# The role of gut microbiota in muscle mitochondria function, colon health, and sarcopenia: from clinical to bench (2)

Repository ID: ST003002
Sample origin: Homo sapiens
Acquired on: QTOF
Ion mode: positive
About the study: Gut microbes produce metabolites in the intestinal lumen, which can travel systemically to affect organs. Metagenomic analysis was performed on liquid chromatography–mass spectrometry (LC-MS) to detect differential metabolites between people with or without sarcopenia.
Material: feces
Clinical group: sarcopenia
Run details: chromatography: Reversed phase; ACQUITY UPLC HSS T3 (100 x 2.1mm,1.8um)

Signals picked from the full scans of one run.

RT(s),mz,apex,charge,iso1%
139,259.939,2.7e2,-,-
139,100.944,2.6e2,-,-
139,127.956,2.3e2,-,-
140,70.981,8.1e2,-,-
140,280.114,5.5e2,-,-
140,318.166,5.2e2,-,-
140,91.015,4.3e2,-,-
140,153.979,3.2e2,-,-
140,74.932,2.9e2,-,-
140,130.159,2.5e2,-,-
140,203.139,1.0e3,-,-
140,255.133,4.1e2,-,-
140,421.167,3.6e2,-,-
141,245.150,8.7e2,-,-
141,689.318,7.5e2,-,-
141,314.160,6.0e2,-,-
141,421.243,5.1e2,-,-
141,140.071,4.3e2,-,-
141,169.085,4.0e2,-,-
141,197.079,3.2e2,-,-
141,191.089,1.2e3,-,-
141,295.164,1.2e3,-,-
141,218.139,6.8e2,-,-
141,150.085,5.2e2,-,-
141,163.116,4.6e2,-,-
141,230.043,3.6e2,-,-
141,87.044,3.3e2,-,-
141,137.060,3.1e2,-,-
142,338.111,7.9e2,-,-
142,295.128,7.7e2,-,-
142,112.075,7.4e2,-,-
142,763.352,3.3e2,-,-
142,146.060,9.5e2,-,-
142,130.065,4.5e2,-,-
142,132.081,4.2e2,-,-
142,425.192,3.8e2,-,-
142,143.020,3.3e2,-,-
143,133.086,1.5e3,-,-
143,177.112,5.8e2,-,-
143,122.964,5.0e2,-,-
143,159.092,4.2e2,-,-
143,81.034,4.1e2,-,-
143,195.120,3.8e2,-,-
143,315.006,3.6e2,-,-
143,89.060,1.3e3,-,-
143,217.038,7.5e2,-,-
143,163.034,6.5e2,-,-
143,449.231,5.7e2,-,-
143,144.081,4.7e2,-,-
143,376.094,3.5e2,-,-
143,156.978,3.2e2,-,-
144,146.117,1.4e3,-,-
144,232.003,1.0e3,-,-
144,190.107,8.4e2,-,-
144,253.153,6.8e2,-,-
144,212.090,6.2e2,-,-
144,221.090,3.8e2,-,-
144,138.092,5.9e2,-,-
144,181.097,5.7e2,-,-
145,375.162,4.8e2,-,-
145,326.183,1.4e3,-,-
145,118.066,5.7e2,-,-
146,119.073,5.4e2,-,-
146,342.158,5.2e2,-,-
146,141.008,3.3e2,-,-
146,272.937,2.9e2,-,-
146,430.228,1.2e3,-,-
146,141.040,7.4e2,-,-
146,151.112,6.9e2,-,-
146,93.070,6.3e2,-,-
146,435.183,6.0e2,-,-
146,263.178,5.0e2,-,-
146,289.939,3.9e2,-,-
147,279.207,5.8e2,-,-
147,234.133,5.3e2,-,-
147,98.962,3.5e2,-,-
147,263.138,8.6e2,-,-
147,376.169,3.6e2,-,-
147,113.082,3.5e2,-,-
148,242.101,3.0e2,-,-
148,249.123,1.3e3,-,-
148,113.030,9.8e2,-,-
148,102.969,8.8e2,-,-
148,137.060,2.8e2,-,-
149,279.181,9.6e2,-,-
149,272.128,8.5e2,-,-
149,192.138,8.3e2,-,-
149,186.058,7.3e2,-,-
149,449.198,5.6e2,-,-
149,350.207,4.4e2,-,-
149,107.050,4.0e2,-,-
149,259.115,2.5e2,-,-
150,293.100,1.2e3,-,-
150,295.165,1.1e3,-,-
150,199.095,3.9e2,-,-
150,466.160,1.3e3,-,-
150,136.076,3.5e2,-,-
151,316.176,4.1e2,-,-
151,81.045,3.1e2,-,-
151,239.089,2.7e2,-,-
